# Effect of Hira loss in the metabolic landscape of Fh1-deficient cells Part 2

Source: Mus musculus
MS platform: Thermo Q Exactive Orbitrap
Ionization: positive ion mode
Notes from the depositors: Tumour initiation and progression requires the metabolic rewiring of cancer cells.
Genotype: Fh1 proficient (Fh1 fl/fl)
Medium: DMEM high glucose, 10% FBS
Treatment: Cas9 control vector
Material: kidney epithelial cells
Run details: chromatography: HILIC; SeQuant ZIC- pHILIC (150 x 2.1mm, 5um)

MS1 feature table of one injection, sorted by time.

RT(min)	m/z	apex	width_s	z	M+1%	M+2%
1.55	207.123	2.2e5	9	-	-	-
1.57	145.032	1.5e6	5	-	-	-
1.57	190.053	1.2e6	5	-	-	-
1.57	314.181	1.1e6	6	-	-	-
1.57	208.064	1.0e6	5	-	-	-
1.57	159.047	9.9e5	4	-	-	-
1.57	270.154	9.9e5	4	-	-	-
1.57	253.128	9.8e5	4	-	-	-
1.57	228.123	9.5e5	8	-	-	-
1.57	198.149	9.1e5	4	-	-	-
1.57	133.086	8.4e5	6	-	-	-
1.57	124.087	8.0e5	19	-	-	-
1.57	256.131	7.9e5	5	-	-	-
1.57	170.117	7.4e5	4	-	-	-
1.57	212.149	7.3e5	5	-	-	-
1.57	358.207	7.0e5	8	-	-	-
1.57	188.128	5.6e5	4	-	-	-
1.57	601.334	5.4e5	4	-	-	-
1.57	174.112	5.0e5	8	-	-	-
1.57	260.185	4.8e5	5	-	-	-
1.57	422.184	4.4e5	4	-	-	-
1.57	216.159	4.1e5	9	-	-	-
1.57	326.207	3.8e5	5	-	-	-
1.57	203.139	3.6e5	5	-	-	-
1.57	89.060	3.4e5	14	-	-	-
1.57	184.133	3.0e5	5	-	-	-
1.57	394.189	2.9e5	6	-	-	-
1.57	178.107	2.9e5	8	-	-	-
1.57	217.154	2.9e5	8	-	-	-
1.57	254.159	2.5e5	6	-	-	-
1.59	209.102	7.4e5	5	-	-	-
1.59	182.048	4.3e5	5	-	-	-
1.59	245.149	2.2e5	18	-	-	-
1.61	136.112	1.5e6	14	-	-	-
1.61	189.123	5.7e5	8	-	-	-
1.61	184.091	4.8e5	6	-	-	-
1.61	109.059	3.9e5	6	-	-	-
1.61	494.347	3.7e5	25	-	-	-
1.61	160.097	3.1e5	18	-	-	-
1.61	219.134	2.9e5	8	-	-	-
1.61	122.096	2.6e5	16	-	-	-
1.61	167.086	2.4e5	8	-	-	-
1.61	196.097	2.1e5	10	-	-	-
1.61	524.216	2.1e5	9	-	-	-
1.61	175.096	2.1e5	10	-	-	-
1.61	156.102	1.9e5	11	-	-	-
1.63	194.117	1.0e6	25	-	-	-
1.63	311.179	4.8e5	16	-	-	-
1.63	210.079	4.1e5	9	-	-	-
1.63	158.081	3.9e5	20	-	-	-
1.63	186.112	2.1e5	10	-	-	-
1.63	244.118	1.6e5	21	-	-	-
1.63	152.107	1.3e5	13	-	-	-
1.65	148.043	1.5e6	11	-	-	-
1.65	176.037	9.9e5	13	-	-	-
1.65	168.123	6.2e5	14	-	-	-
1.65	271.074	5.1e5	11	-	-	-
1.65	298.274	4.5e5	23	-	-	-
1.65	390.223	1.6e5	7	-	-	-
1.65	229.061	1.2e5	7	-	-	-
1.67	172.097	9.0e5	18	-	-	-
1.67	202.107	8.0e5	13	-	-	-
1.67	274.274	3.4e5	16	-	-	-
1.67	453.187	3.2e5	11	-	-	-
1.67	246.145	1.4e5	11	-	-	-
1.69	191.111	5.3e5	21	-	-	-
1.69	282.279	4.8e5	24	1	29	-
1.69	158.096	4.5e5	18	-	-	-
1.69	100.021	4.3e5	10	-	-	-
1.69	184.097	3.0e5	11	-	-	-
1.69	308.091	3.0e5	24	-	-	-
1.69	186.124	2.7e5	21	-	-	-
1.69	157.097	1.8e5	33	-	-	-
1.69	226.107	1.3e5	15	-	-	-
1.69	202.180	1.2e5	16	-	-	-
1.71	355.063	1.4e6	10	1	22	-
1.71	130.086	7.9e5	26	-	-	-
1.71	272.107	2.1e5	13	-	-	-
1.71	193.095	1.9e5	19	-	-	-
1.71	125.107	1.8e5	20	-	-	-
1.71	144.081	1.3e5	10	-	-	-
1.71	109.076	1.2e5	33	-	-	-
1.71	215.023	1.2e5	116	-	-	-
1.73	212.104	4.4e5	11	-	-	-
1.73	100.076	4.3e5	34	-	-	-
1.73	215.139	3.6e5	15	-	-	-
1.73	246.243	2.8e5	24	-	-	-
1.73	156.081	2.3e5	10	-	-	-
1.73	200.172	2.1e5	28	-	-	-
1.73	103.131	1.4e5	34	-	-	-
1.73	371.359	1.2e5	9	-	-	-
1.73	144.102	1.2e5	19	-	-	-
1.75	509.185	7.7e5	15	1	22	-
1.75	86.060	7.6e5	26	-	-	-
1.75	136.062	6.6e5	28	-	-	-
1.75	142.086	3.0e5	21	-	-	-
1.75	95.060	3.0e5	23	-	-	-
1.75	74.060	2.4e5	21	-	-	-
1.75	346.031	2.4e5	55	-	-	-
1.75	116.071	2.1e5	21	-	-	-
